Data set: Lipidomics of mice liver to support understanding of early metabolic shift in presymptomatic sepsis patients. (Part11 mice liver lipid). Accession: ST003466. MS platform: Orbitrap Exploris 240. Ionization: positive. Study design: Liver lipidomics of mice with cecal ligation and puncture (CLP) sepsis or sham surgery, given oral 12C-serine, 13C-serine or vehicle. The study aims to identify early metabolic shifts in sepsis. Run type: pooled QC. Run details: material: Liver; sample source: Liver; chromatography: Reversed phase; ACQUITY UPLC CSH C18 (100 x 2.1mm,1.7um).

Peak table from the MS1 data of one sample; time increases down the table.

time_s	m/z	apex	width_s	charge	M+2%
246	729.225	4.4e5	5	-	-
246	728.227	4.2e5	2	-	-
248	445.120	1.5e6	6	-	-
248	446.120	8.9e5	5	-	-
248	760.276	6.0e5	6	1	-
248	447.118	6.0e5	5	-	-
248	555.176	5.7e5	5	-	-
248	371.101	4.1e6	5	1	17
248	638.270	2.7e6	5	1	37
248	503.107	2.7e6	5	1	25
248	617.153	1.4e6	5	1	61
248	599.151	1.4e6	3	-	-
248	203.086	1.4e6	5	-	-
248	652.284	1.0e6	3	-	-
248	355.070	1.0e6	7	1	-
248	623.235	7.3e5	5	-	-
248	600.146	6.9e5	9	1	-
248	223.060	6.4e5	3	-	-
248	281.053	5.9e5	5	-	-
248	581.198	5.8e5	3	-	-
248	209.102	5.6e5	5	-	-
248	223.067	4.5e5	3	-	-
248	227.448	4.4e5	5	-	-
248	602.180	3.8e5	4	-	-
249	299.062	2.2e6	5	1	14
249	597.173	1.2e6	4	-	-
249	610.239	7.5e5	4	1	-
249	536.165	6.3e5	5	-	-
249	601.179	6.0e5	4	-	-
249	579.197	5.9e5	4	-	-
249	651.122	5.6e5	8	-	-
249	622.237	3.9e5	6	-	-
249	359.028	3.6e5	5	-	-
249	368.425	3.3e5	36	-	-
249	415.037	3.0e5	5	-	-
250	822.147	4.5e6	5	1	52
250	593.158	1.5e6	7	-	-
250	503.887	1.4e6	5	2	-
250	850.178	8.9e5	4	-	-
250	633.150	8.7e5	12	1	48
250	851.179	7.7e5	3	1	35
250	649.124	6.6e5	13	-	-
250	650.126	5.2e5	8	-	-
250	878.209	4.2e5	3	-	-
250	720.873	4.1e5	3	-	-
250	864.193	2.9e5	3	-	-
253	431.068	3.4e5	5	1	30
254	852.230	1.8e6	5	1	65
255	685.187	2.4e6	4	1	58
255	758.276	1.6e6	5	1	54
255	707.169	1.4e6	4	-	-
255	723.143	1.3e6	5	1	50
255	744.261	1.2e6	5	1	52
255	708.170	1.0e6	4	-	-
255	505.087	1.0e6	4	1	29
255	709.168	7.6e5	4	1	15
255	521.118	5.1e5	4	1	36
257	538.181	3.0e6	5	1	35
257	566.213	5.7e5	4	1	30
257	431.105	4.4e5	4	-	-
259	598.149	9.5e5	5	1	41
259	926.249	4.0e5	6	-	-
259	927.249	3.8e5	6	1	-
260	726.531	4.2e5	5	1	-
260	670.468	3.7e5	5	1	-
261	878.210	3.9e5	5	1	68
261	843.076	3.2e5	5	1	75
261	714.250	1.7e6	5	-	-
261	850.179	1.4e6	5	1	54
261	715.251	1.4e6	4	1	30
261	864.194	4.9e5	5	1	75
262	727.143	2.7e6	7	-	-
262	429.089	1.0e6	7	1	19
263	804.227	3.8e6	6	1	53
263	728.143	2.1e6	6	1	36
263	788.196	1.3e6	6	1	-
263	776.195	6.1e5	6	-	-
263	798.263	2.9e5	8	-	-
263	818.242	2.1e6	8	1	62
263	767.135	1.8e6	5	1	53
263	852.230	1.5e6	5	1	68
263	503.887	5.5e5	5	2	-
263	777.196	5.2e5	7	1	-
263	746.155	5.0e5	5	1	-
264	667.177	4.5e6	6	1	48
264	745.154	6.2e5	5	-	-
265	780.190	1.0e6	9	1	57
265	788.544	5.0e5	5	1	-
265	758.276	1.4e6	7	1	63
266	535.170	1.1e6	9	-	-
267	239.095	1.2e6	5	-	-
267	221.084	1.0e6	5	-	-
267	1030.226	6.3e5	6	1	-
267	223.067	4.5e5	4	-	-
267	537.169	3.6e5	9	-	-
267	357.067	3.4e5	4	-	-
267	553.141	3.1e5	3	-	-
267	578.213	3.0e5	5	1	-
267	580.228	3.0e6	5	1	34
267	972.164	2.2e6	5	1	87
267	536.170	6.1e5	9	-	-
267	1029.227	5.5e5	10	-	-
267	1028.226	5.2e5	9	-	-
267	356.070	4.0e5	5	-	-
267	1001.195	3.6e5	10	-	-
267	594.245	3.0e5	5	-	-
268	926.248	4.8e5	4	1	72
268	573.126	3.7e5	6	-	-
269	431.068	6.1e5	7	-	-
269	432.068	3.2e5	4	-	-
269	801.552	3.7e6	5	1	15
269	822.481	3.5e6	5	1	22
269	422.399	5.4e5	4	1	-
269	620.491	3.1e5	5	1	-
270	829.583	1.5e6	4	1	17
270	843.601	4.8e5	4	1	-
271	714.249	8.3e5	5	-	-
271	715.251	6.6e5	4	1	-
272	376.313	1.1e6	5	2	-
272	751.618	1.0e6	5	1	-
272	836.199	8.7e5	5	1	74
272	373.081	5.3e5	5	-	-
272	1000.195	5.3e5	6	-	-
272	1002.193	3.6e5	10	1	-
272	836.959	3.5e5	7	-	-
273	202.078	3.3e6	5	1	-
273	299.062	2.0e6	5	1	12
273	355.070	1.6e6	5	-	-
273	613.111	1.1e6	4	-	-
273	633.092	6.5e5	5	1	33
273	823.604	4.1e5	4	-	-
273	225.043	3.6e5	5	-	-
273	297.082	1.3e6	6	1	16
273	654.210	1.0e6	5	-	-
273	655.211	7.5e5	5	-	-
273	203.086	6.3e5	5	-	-
273	281.052	5.0e5	4	-	-
274	626.180	5.9e5	5	1	-
274	778.539	4.2e5	5	-	-
274	898.164	3.6e5	8	-	-
274	896.165	3.0e5	11	1	-
275	554.442	1.6e6	5	1	13
275	778.210	7.6e5	6	1	63
276	834.274	4.0e5	8	-	-
277	806.243	1.5e6	7	1	58
277	799.141	5.6e5	7	1	57
277	656.226	4.0e5	5	1	-
277	835.276	3.6e5	7	1	-
277	743.174	1.4e6	5	1	56
277	783.166	1.0e6	6	1	50
277	490.232	7.0e5	5	1	26
277	653.124	6.3e5	7	1	46
277	820.259	4.9e5	6	1	56
280	927.249	5.8e5	3	1	-
280	579.105	5.7e5	2	-	-
281	580.228	2.0e6	2	-	-
282	801.158	2.5e6	8	-	-
283	356.070	4.4e6	6	-	-
283	810.260	3.2e6	6	-	-
284	827.243	3.5e6	5	-	-
284	308.025	2.1e6	7	-	-
284	429.089	4.5e6	7	-	-
284	297.082	4.2e6	6	-	-
284	285.010	3.9e6	6	-	-
284	761.209	3.3e6	6	-	-
284	300.061	2.8e6	6	-	-
284	227.448	2.7e6	7	-	-
285	430.090	3.4e6	5	-	-
285	281.051	2.8e6	7	-	-
285	227.452	2.8e6	7	-	-
286	817.259	3.4e6	7	-	-
286	357.067	2.5e6	7	-	-
287	726.530	3.6e6	3	-	-
288	670.467	2.9e6	4	-	-
288	612.163	1.8e6	15	-	-
290	838.559	1.1e6	5	-	-
290	580.228	9.2e5	4	1	-
290	629.196	8.3e5	38	-	-
290	573.126	1.5e6	4	1	36
290	912.196	1.4e6	5	1	73
290	751.620	9.3e5	4	1	-
290	557.152	7.8e5	3	-	-
290	927.250	4.7e5	3	1	-
291	828.553	9.5e5	7	-	-
291	448.118	3.8e5	4	-	-
292	376.314	6.3e5	6	-	-
293	819.238	1.5e6	6	1	-
293	282.905	4.1e5	36	-	-
294	788.107	4.9e5	5	-	-
294	727.143	3.2e5	8	-	-
294	787.201	4.6e5	5	-	-
295	818.238	1.8e6	6	-	-
295	788.196	1.4e6	5	1	-
295	821.239	5.5e5	5	1	-
295	732.244	4.8e5	7	-	-
295	767.135	4.6e5	7	-	-
295	288.922	4.1e5	27	-	-
295	783.109	4.2e6	7	1	62
295	804.226	2.2e6	5	1	66
295	768.135	4.0e5	7	1	-
296	704.212	2.3e6	15	-	-
296	723.142	3.0e5	10	-	-
297	802.162	8.7e5	5	1	33
298	645.476	4.4e5	5	2	-
298	350.892	3.4e5	71	-	-
299	596.223	5.8e5	11	1	46
299	503.108	2.4e6	5	1	30
299	754.538	2.1e6	9	1	13
299	624.254	1.3e6	5	1	37
299	686.182	9.4e5	6	1	54
299	579.196	3.6e5	8	1	42
299	776.157	3.2e5	5	-	-
300	568.457	3.4e6	6	1	11
301	878.569	1.2e6	6	1	21
301	786.507	6.1e5	5	1	12
302	820.239	7.5e5	5	-	-
302	896.166	4.2e5	6	1	76
304	864.231	1.1e6	13	1	67
304	912.197	5.0e5	6	1	84
304	1000.195	4.1e5	9	1	92
304	850.176	3.5e5	5	1	82
304	853.231	2.9e5	12	1	51
305	469.365	3.9e5	4	-	-
305	857.129	3.7e5	8	1	72
305	972.164	1.7e6	9	1	76
305	566.212	1.7e6	5	1	33
305	822.146	9.7e5	5	1	62
305	772.549	6.0e5	6	1	19
305	1028.227	4.2e5	8	-	-
306	429.373	7.7e5	5	1	8
306	1029.227	4.6e5	6	1	51
306	852.230	3.4e5	11	-	-
308	535.170	2.9e6	6	1	30
309	778.538	3.0e6	6	1	-
309	552.197	1.6e6	6	1	32
309	517.160	4.7e5	6	1	30
309	577.217	3.6e5	6	1	40
309	900.560	4.4e5	5	1	24
311	926.249	2.3e6	6	1	75
311	788.543	6.8e5	5	1	17
313	707.112	9.7e5	5	1	60
314	714.214	1.8e6	5	1	49
314	728.229	5.6e5	5	1	-
314	691.138	3.5e5	5	1	56
315	802.536	6.6e5	5	1	-
315	738.304	2.1e6	5	-	-
315	739.305	1.6e6	5	1	31
317	703.214	3.0e6	27	-	-
317	745.154	1.9e6	5	1	56
317	764.087	4.8e5	5	-	-
317	667.176	4.7e5	5	-	-
317	764.270	3.7e5	3	-	-
317	829.107	3.6e5	5	1	60
317	668.176	3.5e5	6	-	-
317	788.196	1.6e6	5	1	-
317	673.166	9.9e5	6	1	-
317	763.090	5.5e5	5	-	-
317	778.197	4.3e5	4	1	-
317	764.108	3.0e5	5	-	-
318	701.559	4.5e5	6	1	-
318	612.200	4.4e6	7	1	40
318	462.147	1.1e6	8	1	22
319	808.512	3.0e6	7	1	21
319	790.558	5.2e5	5	1	31
319	826.535	4.2e5	10	-	-
319	830.494	4.1e5	6	1	-
319	675.165	3.3e5	6	1	-
319	640.231	3.1e5	6	-	-
322	730.246	1.0e6	9	1	44
322	762.508	8.4e5	7	1	-
322	876.550	2.9e5	4	-	-
323	926.250	1.7e6	8	1	53
323	711.268	4.7e5	7	-	-
323	675.199	4.4e5	6	1	56
323	684.455	3.2e5	5	-	-
324	940.228	3.2e6	6	1	75
324	726.305	1.9e6	5	-	-
324	969.259	1.6e6	6	1	52
324	968.260	1.6e6	6	-	-
324	671.184	1.4e6	5	-	-
324	933.125	7.5e5	6	-	-
324	704.523	4.7e5	10	-	-
324	746.260	4.6e5	26	-	-
324	268.978	4.1e5	6	-	-
324	819.280	4.0e5	12	1	-
324	712.290	3.0e6	5	1	44
324	355.070	2.9e6	5	1	20
324	671.166	2.0e6	5	-	-
324	727.303	1.7e6	5	1	22
324	671.302	1.6e6	3	-	-
324	445.120	1.6e6	6	1	25
324	954.241	1.2e6	5	1	78
324	672.179	1.1e6	4	-	-
324	577.126	1.1e6	6	1	63
324	697.254	1.1e6	6	-	-
324	806.265	8.5e5	13	-	-
324	934.128	8.4e5	5	1	63
324	299.062	7.9e5	7	-	-
324	684.256	7.6e5	5	1	39
324	917.150	6.1e5	6	1	107
324	672.337	5.5e5	4	-	-
324	655.219	4.1e5	5	-	-
324	938.213	3.6e5	6	-	-
324	359.029	3.5e5	7	-	-
324	227.448	3.3e5	3	-	-
324	308.026	3.1e5	6	-	-
325	371.101	2.0e6	8	1	16
325	672.165	1.7e6	7	-	-
325	691.172	1.7e6	5	1	41
325	203.086	9.6e5	5	-	-
325	745.261	5.3e5	32	-	-
325	818.282	4.6e5	9	-	-
325	610.183	4.2e5	5	-	-
325	285.010	4.0e5	7	-	-
325	939.211	3.5e5	6	-	-
325	225.043	3.2e5	6	-	-
325	429.089	3.1e5	6	-	-
326	1000.267	5.4e5	7	1	-
326	1002.268	6.1e5	7	-	-
326	807.564	3.4e5	4	-	-
327	744.260	9.2e5	31	-	-
328	834.526	3.7e5	7	-	-
329	557.457	3.8e5	5	1	-
330	630.546	3.0e5	5	1	-
330	859.533	1.5e6	6	1	17
330	881.515	1.1e6	6	1	15
330	599.503	9.8e5	6	1	10
330	972.164	8.2e5	6	1	87
330	897.481	6.2e5	6	1	17
330	1028.227	4.7e5	5	1	75
330	1000.195	4.5e5	6	1	94
331	754.538	2.3e6	7	1	14
331	834.293	4.6e5	16	-	-
331	903.498	3.2e5	5	1	-
332	804.226	4.6e6	6	1	58
332	745.154	1.8e6	5	1	66
332	741.195	1.1e6	6	1	55
332	788.197	7.4e5	5	1	-
332	767.136	4.1e6	6	1	50
332	818.242	4.0e6	6	1	61
332	783.110	3.5e6	6	1	68
332	517.903	6.9e5	5	2	-
332	898.165	2.9e5	11	1	27
333	727.143	5.0e5	7	1	48
333	897.166	3.0e5	9	-	-
333	896.166	3.0e5	10	-	-
335	768.555	4.7e5	10	1	20
336	788.269	1.9e6	6	1	58
336	738.507	1.7e6	7	1	12
336	926.252	1.2e6	7	1	80
338	954.242	2.3e6	6	1	74
338	934.127	1.3e6	7	1	50
338	933.126	1.3e6	7	-	-
338	917.149	1.2e6	7	-	-
338	918.147	1.1e6	7	1	48
339	877.160	1.1e6	6	1	71
339	640.232	8.8e5	7	1	51
339	939.211	6.5e5	7	-	-
339	938.212	6.4e5	8	-	-
339	1000.267	3.8e5	6	1	93
339	968.260	4.3e6	7	1	74
339	774.563	6.2e5	7	1	26
339	914.522	4.0e5	8	1	-
340	698.500	3.2e5	6	1	-
341	902.575	4.0e6	6	1	16
341	852.555	2.6e6	8	1	-
341	784.515	1.9e6	6	1	16
341	885.549	9.1e5	6	1	14
341	907.531	6.2e5	7	1	-
341	625.519	4.7e5	6	1	-
341	300.145	4.9e5	75	-	-
341	923.497	3.9e5	6	1	-
341	868.525	3.6e5	8	1	43
342	802.535	6.5e5	7	1	-
342	835.533	5.2e5	6	1	-
342	575.503	4.5e5	6	1	-
342	712.198	3.6e5	7	-	-
342	804.223	3.6e5	5	-	-
343	832.294	8.9e5	6	1	-
343	812.523	7.2e5	6	1	-
343	203.086	6.1e5	7	-	-
343	728.230	6.0e5	9	1	-
343	203.081	3.6e5	7	-	-
343	835.295	2.9e5	5	-	-
344	714.214	3.4e6	7	1	55
344	878.248	1.1e6	5	1	68
344	818.282	4.5e5	21	-	-
344	752.520	4.0e5	8	1	-
344	820.280	3.5e5	13	-	-
344	557.456	3.3e5	7	-	-
344	713.199	2.9e5	4	-	-
345	864.231	4.4e6	6	1	65
345	801.161	1.3e6	6	1	66
345	842.152	5.2e5	5	1	49
345	863.214	2.9e5	5	-	-
345	857.129	8.9e5	6	1	71
345	841.155	4.7e5	5	-	-
345	892.262	3.9e5	7	1	66
345	719.540	3.3e5	10	-	-
345	822.148	3.0e5	6	-	-
